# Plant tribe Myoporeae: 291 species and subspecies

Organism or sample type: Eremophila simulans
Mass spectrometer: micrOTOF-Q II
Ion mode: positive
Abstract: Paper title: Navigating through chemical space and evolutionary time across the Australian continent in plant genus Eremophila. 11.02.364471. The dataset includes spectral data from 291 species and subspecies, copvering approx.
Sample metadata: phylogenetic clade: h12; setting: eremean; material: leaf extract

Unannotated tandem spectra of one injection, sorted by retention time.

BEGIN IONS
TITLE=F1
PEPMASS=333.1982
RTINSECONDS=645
81.071 25
93.070 16
95.085 28
105.070 17
107.084 16
109.099 22
119.085 22
121.101 17
123.117 15
131.085 20
133.101 76
145.100 19
147.081 100
148.086 16
149.098 15
157.103 20
159.117 20
171.115 27
173.093 19
173.132 20
175.110 15
187.109 17
187.145 26
189.126 16
199.144 19
201.129 15
229.157 36
257.190 23
259.204 20
269.187 25
271.206 32
285.182 23
287.201 90
288.206 23
299.203 30
315.192 36
END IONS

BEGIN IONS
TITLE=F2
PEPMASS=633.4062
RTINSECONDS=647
109.097 2
119.084 6
123.118 3
131.085 3
145.105 6
147.117 5
165.089 2
173.137 2
177.091 4
187.152 2
189.102 2
191.103 2
193.122 2
199.148 4
215.141 4
229.190 3
233.152 2
235.130 3
243.136 3
243.210 4
249.146 2
253.193 13
254.192 2
257.187 4
261.149 3
271.205 100
272.211 20
273.213 2
289.215 3
299.200 26
300.206 5
301.221 2
303.195 2
317.210 83
318.214 20
319.226 3
END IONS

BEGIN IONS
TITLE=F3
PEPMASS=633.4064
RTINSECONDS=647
83.088 2
95.088 2
109.105 2
119.085 6
123.117 2
131.087 5
133.103 2
145.102 6
147.115 3
159.116 2
173.134 2
177.092 4
187.148 3
189.092 2
189.124 2
191.108 2
199.145 3
201.124 2
215.143 5
233.153 2
235.130 3
243.140 2
243.213 4
253.196 11
254.204 2
257.194 3
261.145 2
271.205 100
272.210 16
273.212 2
289.221 2
299.200 29
300.207 7
317.211 85
318.214 14
319.218 2
END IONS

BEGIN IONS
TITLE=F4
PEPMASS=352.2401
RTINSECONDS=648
69.069 19
81.070 12
95.086 11
107.084 16
109.102 14
119.084 32
123.115 10
131.085 26
133.101 12
143.089 12
145.101 37
147.114 13
159.113 14
161.133 13
163.145 10
173.132 11
175.110 12
183.118 10
189.129 9
197.130 11
199.152 15
201.159 10
203.104 11
215.144 19
243.207 17
253.193 33
257.194 11
258.194 10
271.207 100
272.205 21
287.203 17
289.180 10
299.197 56
300.203 13
301.205 12
317.211 34
END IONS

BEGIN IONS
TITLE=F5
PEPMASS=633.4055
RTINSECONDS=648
83.085 1
95.086 2
109.103 2
119.086 8
123.117 3
131.086 5
133.101 2
145.101 7
147.119 3
173.128 2
177.092 3
187.147 1
189.091 2
189.125 2
191.105 2
199.149 3
215.142 5
229.193 2
233.152 2
235.134 2
243.138 2
243.213 4
253.196 9
254.199 2
257.189 3
261.147 2
271.206 100
272.210 17
273.208 2
281.191 1
289.215 3
299.200 26
300.204 6
317.211 80
318.214 16
319.214 3
END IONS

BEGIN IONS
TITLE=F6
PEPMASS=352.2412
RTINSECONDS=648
69.070 15
81.071 15
95.086 22
105.070 12
109.064 13
109.102 16
119.085 45
121.100 11
123.116 15
131.085 43
133.101 21
143.088 12
145.107 23
147.117 27
161.128 13
173.133 22
183.115 12
187.146 14
191.102 13
197.132 14
199.149 21
201.131 12
205.116 11
213.167 12
215.142 23
225.159 13
243.135 13
243.212 23
253.195 28
259.170 14
271.206 100
272.210 28
287.206 25
289.217 18
299.200 50
317.208 36
END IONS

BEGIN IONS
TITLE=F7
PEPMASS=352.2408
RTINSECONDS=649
69.072 15
81.070 19
95.086 11
107.084 22
109.101 11
119.086 23
121.102 14
131.087 37
133.105 12
135.080 14
145.102 38
147.118 21
157.100 14
159.117 19
173.132 11
177.129 14
187.150 20
189.126 15
197.131 13
199.149 24
201.130 12
213.162 12
215.142 20
229.191 13
233.154 10
243.210 18
253.193 41
257.189 20
271.207 100
272.209 21
287.207 14
289.181 10
299.201 50
300.206 16
317.214 28
318.212 10
END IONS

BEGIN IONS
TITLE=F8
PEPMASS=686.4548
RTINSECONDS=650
191.105 1
271.206 15
272.210 3
299.197 3
301.221 1
315.203 1
317.211 100
318.214 19
319.215 2
333.206 1
334.244 3
335.243 2
352.252 8
353.254 2
354.230 1
END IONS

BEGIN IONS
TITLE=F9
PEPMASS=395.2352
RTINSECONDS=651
81.069 29
109.102 19
119.084 30
131.084 24
137.095 38
143.082 22
145.100 22
147.080 25
147.116 19
149.096 24
157.099 38
159.117 25
171.118 26
173.136 39
183.115 18
201.127 39
203.174 21
205.121 18
213.164 57
231.170 23
241.157 27
253.191 20
257.191 36
259.166 39
271.205 52
273.184 32
281.189 25
289.215 100
290.211 19
291.196 36
299.200 60
300.210 27
317.211 82
318.214 22
349.237 31
377.236 21
END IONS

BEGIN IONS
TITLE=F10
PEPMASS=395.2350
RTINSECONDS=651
105.069 20
119.084 20
137.096 55
143.084 18
145.100 20
147.080 25
151.111 15
157.099 25
161.132 20
171.116 19
173.130 23
175.111 17
183.115 18
185.132 18
201.127 20
203.140 29
203.173 17
213.163 55
214.166 18
215.141 15
223.149 18
241.158 26
253.193 22
257.189 21
259.169 41
271.203 44
281.192 26
289.215 73
290.218 20
291.197 27
299.201 70
300.204 21
317.211 100
318.211 22
349.240 31
377.226 17
END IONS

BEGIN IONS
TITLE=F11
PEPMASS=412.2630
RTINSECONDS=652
81.074 6
95.053 8
123.119 7
133.108 8
137.098 14
147.080 14
151.113 8
153.090 7
157.098 6
159.116 11
199.118 6
201.128 13
203.138 8
213.166 14
214.180 6
239.182 7
241.165 7
253.193 7
257.184 10
259.167 13
271.207 20
272.212 6
281.189 15
282.188 8
289.216 26
291.191 7
299.200 66
300.206 12
317.211 100
318.213 23
318.263 10
349.238 22
350.235 7
359.250 7
377.225 33
378.230 10
END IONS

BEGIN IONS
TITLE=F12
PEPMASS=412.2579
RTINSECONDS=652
119.086 8
137.098 15
151.114 8
161.100 9
161.130 9
173.130 12
183.111 13
189.119 12
191.137 8
201.128 12
211.146 11
213.166 18
219.137 8
229.192 8
231.173 9
241.163 11
253.200 10
257.179 14
259.170 13
261.215 9
271.206 25
272.212 10
281.189 23
287.211 11
289.217 40
290.222 8
291.202 12
299.201 96
300.207 11
317.213 100
318.217 27
349.238 29
350.237 10
359.221 15
377.235 45
378.232 18
END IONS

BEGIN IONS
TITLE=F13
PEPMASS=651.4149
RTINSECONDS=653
109.104 3
119.087 4
121.068 3
131.084 4
133.104 3
145.099 3
179.131 3
187.167 4
189.090 4
193.133 3
199.149 3
215.141 2
229.115 2
233.164 3
235.124 6
243.135 4
243.214 4
253.194 6
254.204 3
257.188 5
271.205 69
272.208 19
273.204 4
289.215 4
298.850 2
299.199 32
299.287 3
300.213 9
301.214 6
317.209 100
318.217 23
319.228 5
333.200 7
334.203 3
335.193 3
337.230 3
END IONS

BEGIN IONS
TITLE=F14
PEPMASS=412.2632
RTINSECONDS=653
105.071 8
119.084 6
137.096 12
143.084 11
147.081 9
147.122 7
149.094 7
151.112 12
157.103 7
171.117 10
189.132 7
201.127 8
203.139 7
213.163 18
223.150 7
241.153 13
253.189 15
257.185 9
259.165 17
259.214 8
271.199 19
272.207 7
281.191 15
282.198 9
289.213 37
290.217 10
291.202 8
299.200 69
300.204 16
317.211 100
318.215 25
349.239 25
350.233 11
359.231 10
377.233 42
378.237 12
END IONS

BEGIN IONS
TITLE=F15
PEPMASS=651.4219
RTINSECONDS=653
97.106 3
119.086 7
123.115 3
133.099 5
145.100 8
147.080 3
147.117 4
161.128 3
175.076 3
177.095 3
187.148 3
189.122 4
191.107 4
209.153 3
215.165 4
235.133 4
243.215 4
253.191 10
257.191 5
271.204 70
272.212 13
273.220 3
281.207 3
287.161 3
289.220 4
299.200 21
300.185 5
300.225 3
301.194 3
317.210 100
318.214 30
319.233 4
320.221 3
335.222 5
500.993 3
525.340 3
END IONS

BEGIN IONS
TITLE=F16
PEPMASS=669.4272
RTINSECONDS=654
119.086 3
123.118 3
137.134 3
145.103 4
147.110 3
177.081 2
187.149 2
189.090 3
189.127 3
197.130 2
205.091 2
215.140 3
229.198 2
233.146 2
243.215 3
253.191 7
254.204 3
257.185 3
271.207 57
272.211 12
275.197 2
285.187 2
289.212 5
299.201 20
300.207 5
301.220 3
315.194 2
317.211 100
317.324 3
318.215 20
319.223 3
333.202 4
335.213 4
336.241 2
337.238 3
339.052 2
END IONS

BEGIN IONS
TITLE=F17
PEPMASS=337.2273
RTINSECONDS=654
93.072 20
95.086 13
97.065 13
109.099 15
115.075 19
119.087 14
121.100 18
131.086 42
133.103 54
145.101 39
147.113 15
149.097 14
159.115 60
161.132 17
171.118 15
173.127 18
177.133 20
185.133 25
197.128 15
199.145 28
203.145 26
207.144 15
213.166 18
215.181 45
227.179 14
243.171 41
244.181 17
255.173 21
255.211 21
265.200 24
273.218 26
283.206 42
289.216 39
290.221 13
301.216 100
302.219 27
END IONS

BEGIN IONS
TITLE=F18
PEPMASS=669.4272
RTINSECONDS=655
119.087 2
145.103 3
171.111 2
177.092 2
199.144 2
203.184 1
211.159 1
215.146 2
221.148 2
229.159 1
243.143 3
243.211 2
245.155 1
253.196 9
257.188 3
258.151 1
258.189 2
259.154 1
261.162 2
271.207 48
271.293 2
272.207 12
281.186 3
283.194 2
289.220 3
299.202 14
300.209 2
301.210 2
317.211 100
318.213 22
319.222 5
320.212 1
333.211 4
334.210 1
335.230 3
337.258 2
END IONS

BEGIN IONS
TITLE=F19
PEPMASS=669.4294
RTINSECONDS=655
109.105 2
119.087 3
121.100 3
131.088 2
133.102 2
145.099 4
147.116 3
149.098 2
175.073 2
187.143 4
189.086 2
191.103 2
193.149 2
199.161 3
215.144 3
235.133 3
253.200 6
257.190 3
271.206 44
272.212 8
273.214 3
281.247 2
287.201 4
297.175 2
299.201 20
300.204 5
301.211 2
315.191 4
317.210 100
318.216 23
319.213 4
320.213 2
333.208 4
335.219 3
337.228 2
618.322 2
END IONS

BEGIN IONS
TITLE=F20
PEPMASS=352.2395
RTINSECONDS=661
93.069 10
95.086 20
121.060 11
131.089 32
133.099 19
145.101 21
147.079 13
147.119 16
157.102 12
159.120 13
161.097 12
171.114 13
175.110 15
177.123 13
183.121 12
185.132 11
187.142 12
197.130 11
213.164 13
215.138 15
225.165 16
229.154 11
243.185 14
253.193 17
255.208 15
261.209 13
271.205 58
272.210 15
281.188 14
287.194 23
289.215 100
290.227 22
299.207 20
305.208 16
317.204 11
319.195 11
END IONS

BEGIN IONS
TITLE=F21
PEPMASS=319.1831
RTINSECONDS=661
81.070 23
91.057 20
93.070 17
95.084 37
105.070 25
107.084 17
109.101 45
119.085 34
121.066 18
121.101 25
123.120 21
131.084 100
133.101 53
135.114 26
143.086 20
145.099 41
147.078 53
147.117 33
159.117 43
161.095 20
161.130 18
171.114 17
173.130 20
187.111 18
187.150 38
199.147 21
201.162 22
203.142 18
215.144 21
243.210 27
253.192 30
271.206 99
272.209 50
273.198 23
299.195 33
317.210 35
END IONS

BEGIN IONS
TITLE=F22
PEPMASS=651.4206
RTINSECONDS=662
83.083 6
109.113 7
119.084 9
121.036 6
131.085 16
133.102 5
145.101 6
178.093 5
189.102 5
191.107 5
233.217 5
235.131 6
249.186 6
253.191 15
257.190 16
271.207 100
272.208 17
281.268 5
289.212 17
289.259 6
295.195 5
299.202 38
300.210 8
301.211 17
309.191 6
317.071 6
317.212 99
317.337 5
318.218 26
319.224 17
320.211 6
333.244 6
336.233 6
371.262 5
453.269 5
534.033 5
END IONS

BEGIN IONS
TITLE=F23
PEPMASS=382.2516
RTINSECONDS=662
85.063 17
95.051 10
107.078 8
112.082 6
119.087 8
121.096 10
123.119 6
131.091 8
133.107 7
137.095 9
147.078 8
147.113 9
159.123 10
171.118 7
173.138 7
175.135 6
183.114 7
187.117 10
187.149 13
203.184 7
211.150 22
219.104 7
225.157 10
227.162 7
229.162 30
230.162 6
235.162 7
239.180 6
243.174 9
269.189 48
270.198 7
275.193 12
287.201 100
288.201 23
305.206 17
347.260 9
END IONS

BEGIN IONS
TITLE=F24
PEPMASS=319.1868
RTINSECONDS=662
69.072 17
81.070 25
83.084 17
93.070 19
95.084 31
107.085 15
109.099 32
119.086 37
123.117 19
131.085 100
132.088 27
133.100 48
143.085 19
145.101 49
147.083 35
147.116 22
149.097 17
157.101 24
159.117 26
161.096 16
171.116 17
173.132 23
175.111 18
183.117 17
187.147 29
189.087 21
197.128 20
199.147 20
215.145 16
243.210 15
253.196 29
271.205 57
272.206 27
299.198 28
301.217 18
317.207 31
END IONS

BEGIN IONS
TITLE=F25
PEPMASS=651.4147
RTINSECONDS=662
119.086 6
123.120 5
135.097 5
137.130 6
145.097 4
173.095 4
173.128 6
179.104 4
199.151 5
208.143 4
215.149 5
245.142 7
253.197 6
257.187 5
258.183 8
271.206 94
272.205 10
273.213 5
289.231 5
299.204 36
300.198 5
301.220 7
302.225 4
312.186 5
317.210 100
318.213 15
319.223 12
333.204 6
335.220 5
END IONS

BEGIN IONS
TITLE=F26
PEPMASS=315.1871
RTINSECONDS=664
69.069 28
81.069 43
91.052 20
93.070 15
95.087 24
109.102 19
119.083 32
121.104 18
131.084 100
133.100 23
135.114 15
145.105 50
147.118 23
149.133 16
159.078 16
159.119 16
161.131 24
163.108 17
169.103 17
173.128 16
177.087 18
183.117 19
185.131 17
187.112 17
187.149 33
191.104 14
199.146 21
201.128 15
215.144 20
227.138 16
233.151 15
243.209 24
253.196 22
271.208 83
299.195 33
299.230 21
END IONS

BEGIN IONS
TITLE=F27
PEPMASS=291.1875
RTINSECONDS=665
67.062 6
69.068 6
81.070 5
93.065 5
95.088 6
105.069 19
107.082 6
109.100 7
111.080 6
119.084 15
122.072 6
131.095 10
133.100 27
139.073 15
143.084 6
145.099 7
147.093 7
147.146 7
159.111 5
161.095 26
161.133 11
163.144 6
171.112 5
175.111 8
189.121 6
195.145 6
199.147 20
200.168 6
215.161 6
217.161 17
245.191 100
246.197 21
255.174 14
273.192 19
273.232 11
274.213 7
END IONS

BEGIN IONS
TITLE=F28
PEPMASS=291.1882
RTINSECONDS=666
81.069 7
83.086 6
95.083 7
99.086 6
105.069 20
107.046 5
109.064 6
111.076 5
119.088 11
121.096 6
133.101 23
139.078 11
143.088 9
145.096 10
147.082 10
147.115 10
149.095 6
159.121 9
161.100 11
161.129 10
175.112 7
185.120 6
189.125 6
189.167 5
193.124 5
199.146 17
200.147 8
201.166 5
217.155 27
218.161 10
237.163 6
243.204 5
245.189 100
246.191 19
255.177 24
273.186 11
END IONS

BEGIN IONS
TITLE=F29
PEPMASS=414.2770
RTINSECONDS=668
71.047 9
81.069 5
95.082 5
105.070 6
109.099 8
119.085 6
123.119 6
127.112 40
135.117 5
137.131 8
143.097 6
145.099 14
159.115 18
160.117 6
173.133 11
179.103 11
185.135 8
187.148 12
188.149 8
193.133 8
201.161 7
203.104 6
207.132 5
211.172 5
213.167 8
242.204 7
245.150 6
255.211 21
256.222 6
273.221 35
283.209 19
299.204 13
300.216 16
301.216 100
302.215 15
319.226 12
END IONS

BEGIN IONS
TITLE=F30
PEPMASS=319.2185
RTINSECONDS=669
71.049 11
81.069 24
91.053 15
93.069 11
95.086 34
105.071 18
107.086 20
109.102 19
119.085 32
121.097 16
123.116 10
127.113 19
131.086 25
133.101 100
135.116 16
143.085 14
145.100 36
147.113 17
149.098 15
157.103 16
159.116 29
160.119 11
161.131 23
171.116 17
173.131 24
185.130 20
187.144 22
199.157 12
215.178 12
216.142 11
255.208 25
257.198 12
271.207 10
273.216 13
299.194 10
301.212 20
END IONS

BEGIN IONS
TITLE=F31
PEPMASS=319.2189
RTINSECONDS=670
81.069 21
91.051 12
93.069 24
95.087 18
101.065 10
105.071 26
107.086 26
115.075 10
119.086 20
121.104 19
123.118 11
131.083 17
133.102 100
134.103 18
143.083 15
145.102 32
147.080 12
147.119 20
157.099 14
159.115 26
161.134 9
171.120 17
173.134 18
177.130 13
187.110 11
187.150 23
199.148 18
215.175 13
255.212 14
259.167 11
273.218 13
274.221 10
281.194 9
283.209 14
299.204 11
301.214 20
END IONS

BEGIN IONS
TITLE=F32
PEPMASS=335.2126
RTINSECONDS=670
79.054 16
81.070 25
93.070 9
95.087 26
97.066 11
105.068 21
107.086 18
109.099 11
115.075 9
119.084 23
121.101 15
129.062 12
131.084 16
133.101 100
135.116 25
143.084 13
145.107 11
147.081 28
147.117 27
157.105 10
159.117 22
161.128 17
171.117 10
173.132 15
175.113 13
183.115 15
187.153 10
213.165 12
255.206 9
259.171 16
263.177 11
271.206 17
273.218 11
289.213 11
299.195 12
319.228 12
END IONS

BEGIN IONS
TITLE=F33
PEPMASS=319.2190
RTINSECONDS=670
81.069 25
91.054 13
93.072 12
95.085 32
105.071 40
107.087 24
109.101 12
119.084 23
121.099 11
131.086 16
133.101 100
134.107 22
135.116 14
139.107 11
143.084 16
145.101 36
147.116 31
159.116 35
160.121 12
161.130 18
171.118 17
173.129 26
175.113 14
175.151 14
177.128 19
185.131 14
199.148 18
213.161 12
215.145 13
227.178 12
255.213 16
265.195 14
273.215 20
283.206 18
301.213 32
302.222 14
END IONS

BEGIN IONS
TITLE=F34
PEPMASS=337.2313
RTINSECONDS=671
67.049 7
81.070 19
91.054 11
93.072 10
95.087 28
101.058 15
105.071 13
107.088 13
109.103 10
119.087 12
129.058 16
131.083 14
133.101 100
134.103 17
135.117 21
145.099 15
147.118 21
149.132 8
157.102 16
159.119 12
161.137 7
173.137 8
193.121 9
197.138 8
215.179 10
223.141 7
225.159 7
227.177 16
255.167 9
259.168 9
260.174 9
273.226 11
290.214 7
291.224 9
301.216 8
319.224 28
END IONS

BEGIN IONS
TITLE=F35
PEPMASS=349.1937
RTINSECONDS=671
69.067 9
81.070 12
93.070 10
95.048 11
107.085 17
109.065 9
109.106 13
123.078 9
131.086 9
133.100 20
135.117 11
145.099 16
147.081 38
148.086 9
159.117 17
161.100 21
161.133 13
171.117 9
173.096 28
175.110 11
183.122 9
187.113 15
211.138 9
213.165 16
257.155 20
258.175 10
259.199 12
267.177 21
275.163 100
276.168 34
285.184 61
286.190 11
287.198 12
288.198 9
303.197 44
304.196 10
END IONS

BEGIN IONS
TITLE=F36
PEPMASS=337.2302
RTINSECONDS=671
81.072 15
85.065 10
91.055 9
93.073 10
95.084 24
101.061 13
105.068 13
107.086 9
109.103 14
119.084 20
121.103 11
129.056 7
133.100 100
134.111 6
135.117 40
139.108 9
145.104 17
147.079 8
147.119 17
159.116 20
160.119 7
161.099 6
161.131 10
173.131 11
187.141 13
189.162 11
199.147 10
211.142 8
215.180 8
223.142 8
255.211 15
273.216 13
290.213 7
300.209 7
301.221 7
319.223 27
END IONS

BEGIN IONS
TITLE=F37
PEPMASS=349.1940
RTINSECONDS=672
81.067 19
85.065 9
95.048 17
95.090 9
107.086 7
109.099 13
131.085 7
133.101 22
143.083 7
145.101 14
147.081 31
147.112 12
159.124 8
161.094 15
161.127 10
173.097 27
174.101 7
175.108 12
177.126 9
187.110 10
201.124 11
213.168 8
229.161 10
239.178 9
249.153 9
257.154 21
257.190 12
267.172 30
271.206 15
275.164 100
276.163 20
285.183 49
286.183 13
303.193 47
304.197 10
313.171 9
END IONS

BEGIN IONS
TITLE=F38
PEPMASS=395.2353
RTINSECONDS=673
105.069 16
107.089 16
119.087 17
131.085 21
133.099 19
135.116 12
137.096 12
143.087 16
145.100 27
147.085 15
151.112 27
157.101 21
159.114 18
161.094 13
161.132 18
171.119 13
173.131 15
183.117 13
185.133 16
191.140 12
197.129 18
201.130 20
213.164 63
229.170 18
241.159 20
253.195 26
259.169 21
271.205 43
272.212 15
281.186 25
289.215 79
290.218 22
299.200 69
300.203 16
317.212 100
318.212 30
END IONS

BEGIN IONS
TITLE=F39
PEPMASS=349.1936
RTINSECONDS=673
69.036 7
81.068 11
85.062 7
93.072 8
95.048 15
95.085 13
107.087 6
109.066 10
109.102 7
119.084 7
121.066 6
121.106 7
133.102 15
137.096 7
145.104 8
147.080 36
148.089 7
159.118 9
161.098 14
173.095 24
173.124 9
175.108 9
187.112 9
197.132 6
229.175 14
233.122 6
257.184 16
267.174 14
271.216 7
275.165 100
276.169 14
285.186 45
286.190 11
303.193 52
304.202 7
311.157 8
END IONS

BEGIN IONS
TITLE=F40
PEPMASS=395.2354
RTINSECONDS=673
105.070 14
107.084 16
119.086 15
133.099 10
137.099 10
145.100 15
151.111 22
157.101 21
159.117 18
161.098 10
161.130 12
171.118 14
173.131 15
187.108 10
191.142 11
197.134 10
201.128 15
203.143 15
203.174 12
205.121 10
213.163 40
223.149 10
225.162 10
241.161 16
253.196 22
257.189 14
259.169 24
271.204 47
272.209 12
281.189 20
289.216 80
290.222 21
299.202 65
300.206 16
317.212 100
318.219 20
END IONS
